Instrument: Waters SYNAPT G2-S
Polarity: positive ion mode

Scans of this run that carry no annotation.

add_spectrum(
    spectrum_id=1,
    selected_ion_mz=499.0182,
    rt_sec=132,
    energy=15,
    mz_array=np.array([164.898, 184.820, 269.163, 320.953, 361.656, 431.148, 449.334, 454.252, 465.005, 492.801]),
    intensity_array=np.array([100, 85, 32, 22, 22, 25, 24, 25, 27, 25])
)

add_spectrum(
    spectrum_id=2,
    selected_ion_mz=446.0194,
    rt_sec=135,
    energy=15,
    mz_array=np.array([69.940, 165.080, 180.223, 222.131, 223.141, 387.161, 387.170, 388.148, 389.160, 428.654]),
    intensity_array=np.array([15, 22, 13, 19, 14, 20, 100, 80, 19, 13])
)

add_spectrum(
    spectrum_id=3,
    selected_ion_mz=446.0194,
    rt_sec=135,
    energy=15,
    mz_array=np.array([137.084, 165.079, 167.930, 198.863, 293.112, 295.876, 366.916, 387.167, 388.157, 408.244]),
    intensity_array=np.array([24, 25, 25, 25, 27, 28, 26, 100, 40, 21])
)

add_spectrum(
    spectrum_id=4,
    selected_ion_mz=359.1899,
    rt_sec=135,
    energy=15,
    mz_array=np.array([128.870, 163.084, 166.074, 215.907, 224.075, 231.045, 236.107, 236.116, 282.112, 359.192]),
    intensity_array=np.array([67, 46, 64, 83, 55, 72, 81, 60, 100, 92])
)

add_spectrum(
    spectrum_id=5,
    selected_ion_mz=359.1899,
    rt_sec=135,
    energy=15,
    mz_array=np.array([123.071, 172.042, 193.126, 236.110, 237.112, 254.119, 265.214, 300.123, 329.248, 359.186]),
    intensity_array=np.array([17, 16, 15, 46, 20, 61, 15, 100, 20, 68])
)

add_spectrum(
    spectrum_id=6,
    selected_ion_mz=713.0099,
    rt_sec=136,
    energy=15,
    mz_array=np.array([177.029, 179.028, 181.023, 283.031, 285.026, 287.023, 336.029, 338.025, 340.021, 342.018]),
    intensity_array=np.array([54, 100, 19, 11, 27, 35, 20, 59, 59, 28])
)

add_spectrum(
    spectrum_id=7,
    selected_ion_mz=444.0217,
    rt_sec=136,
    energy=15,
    mz_array=np.array([79.082, 110.002, 201.865, 222.132, 250.146, 291.148, 338.027, 387.165, 387.175, 388.149]),
    intensity_array=np.array([39, 17, 18, 34, 22, 21, 21, 58, 26, 100])
)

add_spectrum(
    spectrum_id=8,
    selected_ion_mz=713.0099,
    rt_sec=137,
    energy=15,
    mz_array=np.array([177.030, 179.026, 181.024, 283.028, 285.026, 287.019, 338.025, 339.025, 340.022, 342.019]),
    intensity_array=np.array([64, 100, 29, 18, 32, 24, 59, 15, 72, 17])
)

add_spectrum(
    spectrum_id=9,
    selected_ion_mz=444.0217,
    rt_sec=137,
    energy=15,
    mz_array=np.array([137.084, 147.069, 165.082, 212.076, 222.130, 223.134, 249.147, 387.165, 388.144, 397.363]),
    intensity_array=np.array([20, 19, 43, 27, 41, 20, 29, 81, 100, 20])
)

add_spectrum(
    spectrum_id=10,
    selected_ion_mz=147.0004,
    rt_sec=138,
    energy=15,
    mz_array=np.array([58.984, 83.984, 88.958, 97.063, 99.961, 102.116, 104.857, 112.067, 128.165, 137.150]),
    intensity_array=np.array([59, 40, 79, 34, 35, 100, 24, 26, 77, 49])
)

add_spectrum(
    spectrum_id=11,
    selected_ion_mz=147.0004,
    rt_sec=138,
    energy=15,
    mz_array=np.array([74.559, 74.695, 92.074, 123.504, 135.092, 138.813]),
    intensity_array=np.array([100, 29, 60, 18, 26, 80])
)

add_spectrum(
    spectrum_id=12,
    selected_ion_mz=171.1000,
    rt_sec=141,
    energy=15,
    mz_array=np.array([57.051, 61.928, 74.092, 110.862, 125.097, 125.102, 131.887, 152.178, 155.035, 165.026]),
    intensity_array=np.array([47, 45, 45, 92, 100, 19, 30, 27, 38, 24])
)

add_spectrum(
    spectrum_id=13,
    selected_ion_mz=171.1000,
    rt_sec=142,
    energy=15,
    mz_array=np.array([50.054, 108.073, 125.097, 125.103, 137.154, 154.046, 171.102]),
    intensity_array=np.array([14, 66, 21, 58, 100, 36, 19])
)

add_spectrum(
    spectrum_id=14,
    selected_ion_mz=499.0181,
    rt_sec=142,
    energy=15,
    mz_array=np.array([126.154, 189.046, 210.915, 235.846, 258.908, 260.738, 341.758, 365.322, 377.850, 444.169]),
    intensity_array=np.array([34, 100, 42, 28, 87, 30, 37, 43, 27, 29])
)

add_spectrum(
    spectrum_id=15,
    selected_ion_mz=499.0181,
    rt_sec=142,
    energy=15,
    mz_array=np.array([156.951, 189.040, 216.140, 230.080, 236.176, 331.832, 342.085, 394.870, 421.709, 444.175]),
    intensity_array=np.array([100, 38, 97, 33, 36, 59, 34, 34, 38, 54])
)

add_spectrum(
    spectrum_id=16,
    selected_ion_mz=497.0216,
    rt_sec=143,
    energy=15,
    mz_array=np.array([188.842, 216.132, 267.208, 333.777, 336.857, 379.316, 425.421, 430.995, 444.989, 477.904]),
    intensity_array=np.array([48, 91, 56, 62, 52, 48, 54, 65, 100, 86])
)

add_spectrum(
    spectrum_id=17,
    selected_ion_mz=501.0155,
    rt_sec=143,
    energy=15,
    mz_array=np.array([164.093, 194.119, 266.134, 306.160, 416.741, 422.119, 432.098, 441.155, 480.141, 494.553]),
    intensity_array=np.array([27, 27, 25, 24, 45, 100, 30, 26, 49, 99])
)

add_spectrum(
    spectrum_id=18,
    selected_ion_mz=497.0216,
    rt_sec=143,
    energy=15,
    mz_array=np.array([139.052, 155.046, 171.098, 189.049, 203.138, 246.961, 262.708, 308.040, 334.145, 490.509]),
    intensity_array=np.array([59, 50, 50, 71, 89, 68, 64, 71, 73, 100])
)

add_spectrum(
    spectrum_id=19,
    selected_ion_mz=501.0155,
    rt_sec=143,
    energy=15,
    mz_array=np.array([55.036, 98.888, 108.025, 216.205, 243.105, 266.255, 310.826, 319.779, 444.090, 444.181]),
    intensity_array=np.array([29, 87, 46, 90, 62, 100, 44, 100, 60, 91])
)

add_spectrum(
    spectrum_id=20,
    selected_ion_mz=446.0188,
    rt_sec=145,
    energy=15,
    mz_array=np.array([62.995, 165.079, 222.131, 225.086, 246.291, 264.234, 286.799, 387.161, 388.148, 389.144]),
    intensity_array=np.array([31, 47, 100, 37, 39, 40, 32, 40, 71, 43])
)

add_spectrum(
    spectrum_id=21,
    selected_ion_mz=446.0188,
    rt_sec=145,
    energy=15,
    mz_array=np.array([200.208, 224.961, 227.197, 306.266, 338.875, 360.122, 387.169, 388.146, 389.151, 390.151]),
    intensity_array=np.array([12, 18, 20, 12, 23, 13, 42, 100, 20, 12])
)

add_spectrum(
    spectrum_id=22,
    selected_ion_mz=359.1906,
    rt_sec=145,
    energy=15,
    mz_array=np.array([131.827, 137.135, 151.065, 236.108, 236.832, 254.118, 282.115, 283.945, 300.119, 359.194]),
    intensity_array=np.array([68, 72, 84, 100, 58, 61, 60, 45, 93, 46])
)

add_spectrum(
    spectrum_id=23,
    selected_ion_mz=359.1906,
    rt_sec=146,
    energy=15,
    mz_array=np.array([151.061, 151.066, 161.107, 166.077, 236.112, 254.121, 282.113, 288.956, 300.120, 301.122]),
    intensity_array=np.array([35, 77, 27, 37, 53, 92, 100, 42, 34, 34])
)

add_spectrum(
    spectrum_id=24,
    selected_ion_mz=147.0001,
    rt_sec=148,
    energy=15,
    mz_array=np.array([58.990, 60.001, 80.988, 88.068, 100.873, 106.124, 113.023, 126.858, 130.936, 139.939]),
    intensity_array=np.array([51, 25, 62, 100, 46, 79, 36, 43, 61, 25])
)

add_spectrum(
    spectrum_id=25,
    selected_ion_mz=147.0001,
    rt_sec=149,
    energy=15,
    mz_array=np.array([68.740, 88.069, 98.203, 121.417, 126.297, 139.544, 141.249]),
    intensity_array=np.array([23, 25, 100, 46, 79, 21, 28])
)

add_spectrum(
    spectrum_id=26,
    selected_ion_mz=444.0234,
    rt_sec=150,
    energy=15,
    mz_array=np.array([113.089, 148.168, 149.050, 285.194, 347.320, 387.166, 388.146, 388.165, 389.153, 414.727]),
    intensity_array=np.array([28, 28, 26, 29, 41, 100, 71, 40, 60, 25])
)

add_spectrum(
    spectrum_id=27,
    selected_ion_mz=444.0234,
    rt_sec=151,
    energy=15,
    mz_array=np.array([138.050, 224.079, 278.019, 315.309, 337.380, 385.155, 387.166, 388.150, 388.167, 426.267]),
    intensity_array=np.array([19, 16, 19, 23, 14, 18, 59, 100, 38, 45])
)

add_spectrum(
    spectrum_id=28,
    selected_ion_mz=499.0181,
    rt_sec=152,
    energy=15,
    mz_array=np.array([172.965, 190.051, 200.187, 243.827, 272.316, 326.782, 336.133, 339.217, 444.189, 474.264]),
    intensity_array=np.array([96, 99, 59, 83, 66, 100, 85, 60, 78, 75])
)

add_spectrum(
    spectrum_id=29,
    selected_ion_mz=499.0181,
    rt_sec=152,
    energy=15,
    mz_array=np.array([170.110, 181.848, 197.901, 216.014, 243.963, 298.720, 302.797, 347.674, 435.392, 490.350]),
    intensity_array=np.array([100, 52, 87, 42, 58, 46, 63, 51, 72, 89])
)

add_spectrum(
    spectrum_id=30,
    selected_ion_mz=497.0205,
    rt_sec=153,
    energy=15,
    mz_array=np.array([67.940, 68.963, 80.870, 146.032, 173.123, 226.080, 250.135, 306.977, 467.186, 487.024]),
    intensity_array=np.array([49, 34, 38, 37, 100, 43, 77, 45, 54, 80])
)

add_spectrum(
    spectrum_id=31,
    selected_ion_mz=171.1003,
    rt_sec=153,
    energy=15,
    mz_array=np.array([84.074, 93.052, 125.100, 138.047, 163.161]),
    intensity_array=np.array([24, 25, 100, 23, 36])
)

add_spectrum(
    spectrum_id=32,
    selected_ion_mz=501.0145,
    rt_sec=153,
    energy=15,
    mz_array=np.array([128.083, 178.120, 179.026, 268.131, 328.314, 341.301, 342.014, 429.097, 443.181, 490.559]),
    intensity_array=np.array([70, 47, 85, 51, 55, 61, 44, 100, 49, 39])
)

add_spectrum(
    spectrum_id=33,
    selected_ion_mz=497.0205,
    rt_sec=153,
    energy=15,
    mz_array=np.array([192.026, 196.156, 235.129, 307.150, 347.346, 379.880, 389.955, 393.278, 438.166, 440.104]),
    intensity_array=np.array([100, 94, 32, 31, 47, 35, 51, 24, 28, 25])
)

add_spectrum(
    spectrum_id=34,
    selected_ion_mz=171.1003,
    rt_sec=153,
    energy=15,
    mz_array=np.array([84.076, 108.069, 125.097, 126.304, 145.353]),
    intensity_array=np.array([30, 49, 100, 31, 35])
)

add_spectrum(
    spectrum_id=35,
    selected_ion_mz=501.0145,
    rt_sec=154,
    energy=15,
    mz_array=np.array([185.075, 217.971, 220.139, 224.906, 225.078, 260.192, 338.036, 445.180, 459.961, 480.328]),
    intensity_array=np.array([50, 45, 89, 100, 31, 55, 86, 38, 38, 55])
)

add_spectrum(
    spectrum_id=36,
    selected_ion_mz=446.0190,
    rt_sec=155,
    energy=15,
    mz_array=np.array([165.078, 222.130, 243.068, 297.990, 323.795, 355.369, 372.327, 387.162, 387.173, 388.149]),
    intensity_array=np.array([30, 61, 27, 31, 33, 29, 37, 100, 44, 62])
)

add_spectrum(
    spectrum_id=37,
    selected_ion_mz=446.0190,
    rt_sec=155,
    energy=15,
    mz_array=np.array([222.130, 293.129, 322.164, 377.952, 387.157, 387.167, 388.146, 389.151, 410.251, 431.150]),
    intensity_array=np.array([92, 44, 34, 48, 32, 93, 61, 100, 35, 39])
)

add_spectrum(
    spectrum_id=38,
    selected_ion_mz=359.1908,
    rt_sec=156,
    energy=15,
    mz_array=np.array([64.001, 126.102, 236.110, 237.112, 254.121, 300.119, 312.318, 321.788, 325.693, 359.193]),
    intensity_array=np.array([30, 31, 100, 36, 53, 75, 42, 29, 43, 58])
)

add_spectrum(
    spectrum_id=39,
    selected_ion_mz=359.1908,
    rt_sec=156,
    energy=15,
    mz_array=np.array([83.079, 125.099, 151.066, 152.069, 229.134, 236.111, 254.118, 300.122, 320.046, 359.190]),
    intensity_array=np.array([32, 20, 21, 17, 19, 100, 52, 84, 23, 23])
)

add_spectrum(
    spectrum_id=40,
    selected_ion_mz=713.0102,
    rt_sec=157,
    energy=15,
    mz_array=np.array([177.030, 179.027, 181.024, 283.028, 285.026, 287.026, 338.024, 340.018, 340.026, 342.020]),
    intensity_array=np.array([67, 100, 44, 18, 45, 16, 54, 39, 36, 18])
)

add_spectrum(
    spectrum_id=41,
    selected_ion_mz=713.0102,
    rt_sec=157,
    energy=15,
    mz_array=np.array([177.031, 179.027, 181.024, 283.027, 285.026, 287.024, 338.023, 340.021, 341.017, 342.018]),
    intensity_array=np.array([85, 100, 34, 32, 28, 40, 71, 88, 23, 45])
)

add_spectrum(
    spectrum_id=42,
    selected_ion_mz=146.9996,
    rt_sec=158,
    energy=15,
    mz_array=np.array([95.049, 116.959, 117.959, 130.975, 130.983, 132.075, 139.114]),
    intensity_array=np.array([22, 18, 24, 100, 13, 8, 11])
)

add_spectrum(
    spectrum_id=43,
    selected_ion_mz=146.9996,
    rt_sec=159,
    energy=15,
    mz_array=np.array([59.761, 68.630, 89.077, 102.834, 112.950, 126.870]),
    intensity_array=np.array([85, 100, 56, 62, 65, 56])
)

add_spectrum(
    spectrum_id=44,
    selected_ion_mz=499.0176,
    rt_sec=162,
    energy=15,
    mz_array=np.array([189.043, 218.843, 261.024, 304.328, 306.844, 320.832, 373.770, 406.346, 418.809, 467.668]),
    intensity_array=np.array([55, 37, 35, 34, 63, 41, 100, 35, 62, 44])
)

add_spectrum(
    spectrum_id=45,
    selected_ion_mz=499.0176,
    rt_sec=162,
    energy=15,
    mz_array=np.array([189.041, 224.077, 226.771, 236.100, 237.960, 260.099, 305.244, 363.943, 365.911, 393.746]),
    intensity_array=np.array([32, 84, 51, 25, 27, 100, 32, 61, 49, 21])
)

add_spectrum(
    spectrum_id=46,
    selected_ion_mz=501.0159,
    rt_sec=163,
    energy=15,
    mz_array=np.array([216.195, 224.037, 391.725, 397.090, 412.319, 415.696, 441.098, 454.338, 458.101, 498.025]),
    intensity_array=np.array([67, 58, 76, 70, 63, 100, 76, 98, 59, 75])
)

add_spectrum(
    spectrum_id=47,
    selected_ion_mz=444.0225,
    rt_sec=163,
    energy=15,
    mz_array=np.array([91.048, 163.822, 206.189, 222.131, 305.216, 387.164, 387.841, 388.141, 388.149, 426.161]),
    intensity_array=np.array([23, 37, 33, 24, 47, 90, 21, 32, 100, 31])
)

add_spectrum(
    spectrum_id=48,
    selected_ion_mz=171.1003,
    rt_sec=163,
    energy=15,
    mz_array=np.array([109.077, 125.100, 126.102]),
    intensity_array=np.array([87, 100, 28])
)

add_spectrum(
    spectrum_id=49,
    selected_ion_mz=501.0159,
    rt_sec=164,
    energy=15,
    mz_array=np.array([107.073, 189.048, 220.919, 232.036, 272.108, 335.180, 390.183, 393.913, 444.176, 446.195]),
    intensity_array=np.array([72, 91, 63, 56, 59, 56, 72, 65, 100, 39])
)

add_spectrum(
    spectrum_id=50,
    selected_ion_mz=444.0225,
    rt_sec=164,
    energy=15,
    mz_array=np.array([177.033, 194.105, 222.133, 250.121, 268.134, 387.164, 388.148, 388.159, 388.177, 389.147]),
    intensity_array=np.array([48, 36, 94, 35, 35, 100, 37, 62, 65, 53])
)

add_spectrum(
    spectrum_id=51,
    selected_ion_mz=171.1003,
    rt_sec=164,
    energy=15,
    mz_array=np.array([84.076, 125.096, 125.101, 126.083, 126.101, 151.944, 171.101]),
    intensity_array=np.array([19, 23, 42, 36, 100, 13, 44])
)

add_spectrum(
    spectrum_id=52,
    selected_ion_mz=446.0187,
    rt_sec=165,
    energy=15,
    mz_array=np.array([160.070, 222.134, 234.026, 268.752, 342.683, 354.671, 387.164, 388.147, 389.151, 394.334]),
    intensity_array=np.array([28, 30, 27, 72, 34, 23, 68, 100, 31, 26])
)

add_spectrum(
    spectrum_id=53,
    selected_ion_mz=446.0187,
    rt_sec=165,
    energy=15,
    mz_array=np.array([90.067, 172.160, 222.132, 359.667, 387.163, 388.147, 388.153, 388.170, 389.141, 389.155]),
    intensity_array=np.array([23, 23, 44, 32, 60, 100, 56, 32, 25, 26])
)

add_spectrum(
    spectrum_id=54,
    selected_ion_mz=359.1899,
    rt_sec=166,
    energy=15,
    mz_array=np.array([135.107, 189.045, 204.906, 236.107, 239.124, 254.122, 277.952, 282.113, 300.116, 359.192]),
    intensity_array=np.array([43, 54, 45, 94, 72, 100, 43, 66, 53, 54])
)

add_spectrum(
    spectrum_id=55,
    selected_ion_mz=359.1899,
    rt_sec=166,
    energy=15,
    mz_array=np.array([95.078, 125.099, 166.075, 181.062, 236.113, 254.118, 300.121, 301.123, 319.252, 359.190]),
    intensity_array=np.array([30, 43, 37, 32, 100, 33, 96, 40, 46, 64])
)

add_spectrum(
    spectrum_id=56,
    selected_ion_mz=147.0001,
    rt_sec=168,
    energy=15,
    mz_array=np.array([80.028, 82.983, 95.062, 120.060, 136.896, 141.031]),
    intensity_array=np.array([82, 35, 68, 24, 69, 100])
)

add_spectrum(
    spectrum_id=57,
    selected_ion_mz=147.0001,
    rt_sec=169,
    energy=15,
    mz_array=np.array([88.069]),
    intensity_array=np.array([100])
)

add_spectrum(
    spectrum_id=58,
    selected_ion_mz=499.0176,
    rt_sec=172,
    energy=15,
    mz_array=np.array([191.915, 230.859, 250.280, 254.118, 281.704, 294.767, 314.948, 343.271, 343.682, 381.816]),
    intensity_array=np.array([70, 61, 69, 76, 100, 47, 59, 66, 62, 72])
)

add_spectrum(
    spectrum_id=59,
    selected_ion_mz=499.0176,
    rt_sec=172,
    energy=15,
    mz_array=np.array([161.009, 202.008, 239.060, 284.278, 333.064, 335.136, 341.221, 445.156, 453.501, 473.868]),
    intensity_array=np.array([35, 50, 40, 33, 58, 32, 91, 100, 40, 61])
)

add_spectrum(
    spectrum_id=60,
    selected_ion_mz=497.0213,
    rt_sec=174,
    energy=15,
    mz_array=np.array([104.943, 128.991, 169.969, 179.029, 183.780, 224.079, 239.787, 278.729, 389.289, 485.858]),
    intensity_array=np.array([23, 21, 21, 30, 41, 32, 25, 100, 83, 57])
)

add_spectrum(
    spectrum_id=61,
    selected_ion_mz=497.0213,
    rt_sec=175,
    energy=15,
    mz_array=np.array([181.023, 224.074, 318.892, 353.033, 378.952, 441.173]),
    intensity_array=np.array([16, 28, 57, 26, 100, 38])
)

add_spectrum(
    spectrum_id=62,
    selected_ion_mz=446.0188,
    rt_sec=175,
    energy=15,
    mz_array=np.array([122.089, 194.105, 202.783, 215.246, 222.133, 387.165, 388.144, 388.154, 389.146, 389.156]),
    intensity_array=np.array([18, 36, 19, 18, 73, 84, 82, 100, 27, 20])
)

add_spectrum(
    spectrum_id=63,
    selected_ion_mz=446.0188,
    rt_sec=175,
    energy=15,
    mz_array=np.array([150.116, 221.151, 222.133, 236.239, 328.366, 346.740, 387.167, 388.146, 388.160, 390.152]),
    intensity_array=np.array([20, 22, 81, 22, 19, 21, 100, 47, 22, 29])
)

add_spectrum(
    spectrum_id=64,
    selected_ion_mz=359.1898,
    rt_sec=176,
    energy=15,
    mz_array=np.array([95.078, 108.038, 123.070, 236.110, 254.120, 255.122, 282.119, 300.120, 337.112, 359.192]),
    intensity_array=np.array([57, 23, 23, 46, 46, 22, 21, 100, 23, 40])
)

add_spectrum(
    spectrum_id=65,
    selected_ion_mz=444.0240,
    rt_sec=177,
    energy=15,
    mz_array=np.array([163.963, 276.767, 285.743, 288.844, 345.042, 347.912, 387.165, 388.151, 388.160, 411.977]),
    intensity_array=np.array([61, 45, 51, 43, 36, 46, 100, 66, 59, 36])
)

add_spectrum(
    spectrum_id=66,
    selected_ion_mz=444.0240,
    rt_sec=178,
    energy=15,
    mz_array=np.array([215.060, 222.131, 341.023, 354.172, 384.446, 387.168, 388.141, 388.150, 388.164, 405.450]),
    intensity_array=np.array([18, 42, 30, 24, 22, 100, 25, 91, 18, 40])
)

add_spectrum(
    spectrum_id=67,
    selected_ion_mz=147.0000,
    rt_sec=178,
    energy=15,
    mz_array=np.array([71.017, 83.105, 90.107, 92.106, 97.004, 97.861, 101.090, 104.095, 132.110, 133.885]),
    intensity_array=np.array([9, 9, 12, 100, 9, 11, 14, 31, 21, 35])
)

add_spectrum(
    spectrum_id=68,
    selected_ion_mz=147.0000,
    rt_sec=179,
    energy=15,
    mz_array=np.array([54.822]),
    intensity_array=np.array([100])
)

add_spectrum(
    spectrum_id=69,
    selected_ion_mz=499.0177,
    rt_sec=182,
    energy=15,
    mz_array=np.array([98.133, 127.139, 161.093, 258.138, 316.657, 365.344, 379.871, 401.145, 431.732, 448.016]),
    intensity_array=np.array([39, 46, 33, 32, 29, 32, 55, 27, 29, 100])
)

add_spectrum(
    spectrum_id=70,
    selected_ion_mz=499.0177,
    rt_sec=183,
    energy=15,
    mz_array=np.array([90.032, 180.083, 189.040, 190.048, 220.773, 291.057, 323.103, 349.931, 350.287, 356.282]),
    intensity_array=np.array([77, 40, 100, 79, 46, 97, 93, 60, 75, 74])
)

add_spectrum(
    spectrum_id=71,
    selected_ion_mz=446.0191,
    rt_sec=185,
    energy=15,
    mz_array=np.array([222.131, 287.019, 337.414, 352.083, 354.934, 387.163, 388.149, 388.170, 389.149, 441.342]),
    intensity_array=np.array([85, 35, 28, 27, 23, 100, 63, 26, 48, 40])
)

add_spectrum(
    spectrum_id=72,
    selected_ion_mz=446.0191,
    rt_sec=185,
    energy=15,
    mz_array=np.array([150.074, 153.104, 222.131, 279.147, 370.783, 387.165, 388.141, 388.152, 388.164, 390.145]),
    intensity_array=np.array([19, 19, 52, 25, 32, 100, 45, 37, 32, 30])
)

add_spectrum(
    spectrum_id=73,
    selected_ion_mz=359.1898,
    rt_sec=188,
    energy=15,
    mz_array=np.array([95.080, 125.097, 151.067, 236.112, 254.119, 282.111, 291.115, 292.117, 300.122, 359.195]),
    intensity_array=np.array([76, 36, 33, 100, 82, 82, 49, 57, 70, 71])
)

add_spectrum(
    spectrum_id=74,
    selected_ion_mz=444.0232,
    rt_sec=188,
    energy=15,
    mz_array=np.array([123.036, 189.050, 222.133, 270.785, 329.011, 345.677, 346.868, 387.166, 388.145, 388.155]),
    intensity_array=np.array([21, 24, 21, 17, 16, 22, 22, 69, 100, 53])
)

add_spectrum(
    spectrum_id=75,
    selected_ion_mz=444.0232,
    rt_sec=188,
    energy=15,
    mz_array=np.array([138.117, 165.079, 189.043, 191.981, 217.071, 222.131, 247.128, 387.165, 388.147, 389.156]),
    intensity_array=np.array([18, 37, 20, 19, 20, 39, 31, 100, 39, 38])
)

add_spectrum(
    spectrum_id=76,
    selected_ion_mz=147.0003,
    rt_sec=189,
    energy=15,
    mz_array=np.array([66.923, 68.959, 92.911, 127.914, 133.986, 138.047, 147.000]),
    intensity_array=np.array([27, 78, 47, 32, 55, 100, 73])
)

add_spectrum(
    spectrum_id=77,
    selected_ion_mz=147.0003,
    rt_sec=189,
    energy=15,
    mz_array=np.array([50.845, 62.243, 77.514, 110.871, 114.696, 123.701, 144.860]),
    intensity_array=np.array([45, 32, 100, 32, 30, 70, 23])
)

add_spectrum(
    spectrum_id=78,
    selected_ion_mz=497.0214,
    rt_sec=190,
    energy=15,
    mz_array=np.array([98.000, 148.831, 189.043, 280.982, 290.823, 294.997, 336.788, 377.293, 390.904, 430.121]),
    intensity_array=np.array([67, 72, 100, 64, 60, 58, 52, 52, 56, 50])
)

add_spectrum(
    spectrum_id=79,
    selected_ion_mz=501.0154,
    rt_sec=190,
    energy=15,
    mz_array=np.array([188.989, 189.042, 210.066, 259.892, 278.250, 338.341, 391.449, 402.799, 406.028, 497.671]),
    intensity_array=np.array([69, 57, 46, 46, 45, 44, 100, 59, 46, 56])
)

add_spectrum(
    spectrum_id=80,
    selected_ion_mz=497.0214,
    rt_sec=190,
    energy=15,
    mz_array=np.array([167.082, 189.043, 211.942, 226.076, 282.239, 319.682, 326.083, 364.794, 370.035, 381.846]),
    intensity_array=np.array([47, 48, 67, 30, 30, 64, 57, 100, 41, 65])
)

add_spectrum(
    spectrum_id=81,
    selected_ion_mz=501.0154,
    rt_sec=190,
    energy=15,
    mz_array=np.array([150.152, 186.111, 270.086, 284.993, 333.052, 349.090, 371.042, 441.191, 444.198, 467.416]),
    intensity_array=np.array([78, 63, 57, 54, 92, 61, 47, 49, 100, 50])
)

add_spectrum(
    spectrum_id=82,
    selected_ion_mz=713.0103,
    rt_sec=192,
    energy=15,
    mz_array=np.array([177.030, 179.028, 181.022, 232.026, 285.024, 287.023, 336.028, 338.024, 340.020, 342.017]),
    intensity_array=np.array([73, 100, 15, 10, 21, 13, 15, 36, 58, 12])
)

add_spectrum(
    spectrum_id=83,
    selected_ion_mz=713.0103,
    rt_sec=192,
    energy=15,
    mz_array=np.array([177.031, 179.027, 181.024, 283.029, 285.025, 287.022, 336.029, 338.024, 340.022, 342.017]),
    intensity_array=np.array([78, 100, 44, 16, 50, 36, 27, 82, 55, 41])
)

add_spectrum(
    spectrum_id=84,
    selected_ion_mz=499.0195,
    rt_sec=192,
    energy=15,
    mz_array=np.array([233.202, 243.829, 259.754, 264.137, 287.816, 334.990, 341.727, 406.216, 440.217, 464.344]),
    intensity_array=np.array([66, 100, 38, 45, 63, 69, 46, 53, 42, 39])
)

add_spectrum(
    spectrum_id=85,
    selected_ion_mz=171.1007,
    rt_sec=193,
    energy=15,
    mz_array=np.array([58.017, 110.067, 115.959, 125.099]),
    intensity_array=np.array([96, 60, 56, 100])
)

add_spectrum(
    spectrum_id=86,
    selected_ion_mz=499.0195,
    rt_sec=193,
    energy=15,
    mz_array=np.array([189.046, 190.046, 220.101, 243.954, 290.763, 306.158, 365.840, 370.828, 418.313, 491.859]),
    intensity_array=np.array([44, 30, 100, 40, 92, 42, 45, 30, 53, 51])
)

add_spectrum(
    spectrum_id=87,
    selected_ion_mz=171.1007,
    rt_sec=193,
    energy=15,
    mz_array=np.array([120.056, 125.101, 171.098]),
    intensity_array=np.array([29, 100, 15])
)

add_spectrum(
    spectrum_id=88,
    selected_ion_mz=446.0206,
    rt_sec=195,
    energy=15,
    mz_array=np.array([164.095, 213.059, 218.929, 222.133, 228.161, 284.285, 387.161, 387.168, 388.146, 389.153]),
    intensity_array=np.array([28, 27, 28, 42, 28, 53, 100, 76, 96, 57])
)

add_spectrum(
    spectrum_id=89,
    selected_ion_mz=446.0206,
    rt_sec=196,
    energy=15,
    mz_array=np.array([147.071, 222.131, 242.065, 285.024, 387.196, 388.152, 389.137, 389.147, 389.156, 444.152]),
    intensity_array=np.array([24, 29, 15, 13, 19, 100, 15, 15, 17, 14])
)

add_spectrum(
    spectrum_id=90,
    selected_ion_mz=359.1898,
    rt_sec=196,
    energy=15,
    mz_array=np.array([142.076, 143.989, 189.045, 211.106, 224.207, 254.116, 254.121, 282.115, 290.192, 300.119]),
    intensity_array=np.array([30, 38, 54, 44, 32, 29, 42, 41, 29, 100])
)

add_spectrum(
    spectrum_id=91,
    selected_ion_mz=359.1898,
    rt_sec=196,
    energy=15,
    mz_array=np.array([95.077, 141.085, 162.063, 254.119, 254.125, 256.078, 282.116, 307.127, 335.093, 359.187]),
    intensity_array=np.array([36, 38, 36, 51, 45, 38, 100, 49, 94, 69])
)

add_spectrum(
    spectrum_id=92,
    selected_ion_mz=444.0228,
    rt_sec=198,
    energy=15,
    mz_array=np.array([97.096, 112.071, 221.076, 224.078, 273.745, 387.160, 388.142, 388.150, 389.158, 400.739]),
    intensity_array=np.array([35, 76, 47, 37, 35, 85, 50, 100, 29, 35])
)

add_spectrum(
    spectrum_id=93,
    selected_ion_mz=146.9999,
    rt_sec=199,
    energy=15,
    mz_array=np.array([77.057, 102.085, 117.004, 122.928, 123.030, 128.920, 135.098, 142.908]),
    intensity_array=np.array([46, 100, 36, 52, 26, 89, 59, 44])
)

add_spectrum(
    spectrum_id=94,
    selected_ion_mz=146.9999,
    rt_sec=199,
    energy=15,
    mz_array=np.array([123.070, 141.911]),
    intensity_array=np.array([94, 100])
)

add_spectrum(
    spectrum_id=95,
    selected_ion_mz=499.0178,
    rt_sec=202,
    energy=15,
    mz_array=np.array([99.063, 166.091, 189.043, 298.091, 310.848, 324.167, 345.768, 390.703, 465.673, 479.264]),
    intensity_array=np.array([34, 33, 52, 66, 42, 100, 30, 34, 40, 76])
)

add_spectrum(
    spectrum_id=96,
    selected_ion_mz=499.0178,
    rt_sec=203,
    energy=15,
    mz_array=np.array([99.060, 180.222, 213.107, 258.873, 305.157, 340.319, 380.123, 399.282, 463.657, 480.121]),
    intensity_array=np.array([72, 60, 45, 100, 64, 54, 48, 47, 53, 74])
)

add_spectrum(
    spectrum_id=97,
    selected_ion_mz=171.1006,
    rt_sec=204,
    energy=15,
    mz_array=np.array([52.034, 58.062, 79.905, 84.076, 88.007, 117.048, 125.099, 126.103, 149.993, 162.035]),
    intensity_array=np.array([12, 11, 16, 18, 7, 10, 100, 11, 11, 49])
)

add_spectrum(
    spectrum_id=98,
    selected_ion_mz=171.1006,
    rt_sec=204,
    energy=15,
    mz_array=np.array([73.077, 84.075, 92.043, 98.090, 125.099, 125.104, 148.991, 149.976]),
    intensity_array=np.array([11, 49, 34, 12, 100, 27, 26, 34])
)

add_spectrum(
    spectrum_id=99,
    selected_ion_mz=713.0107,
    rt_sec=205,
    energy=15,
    mz_array=np.array([177.030, 179.027, 181.023, 283.028, 285.026, 285.033, 287.022, 338.025, 340.022, 342.019]),
    intensity_array=np.array([66, 100, 24, 12, 47, 12, 40, 45, 58, 29])
)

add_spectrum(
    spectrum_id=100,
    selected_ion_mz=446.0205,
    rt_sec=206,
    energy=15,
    mz_array=np.array([194.184, 217.912, 222.132, 288.955, 334.854, 363.407, 387.166, 388.149, 388.162, 424.857]),
    intensity_array=np.array([18, 17, 47, 15, 23, 19, 52, 100, 35, 23])
)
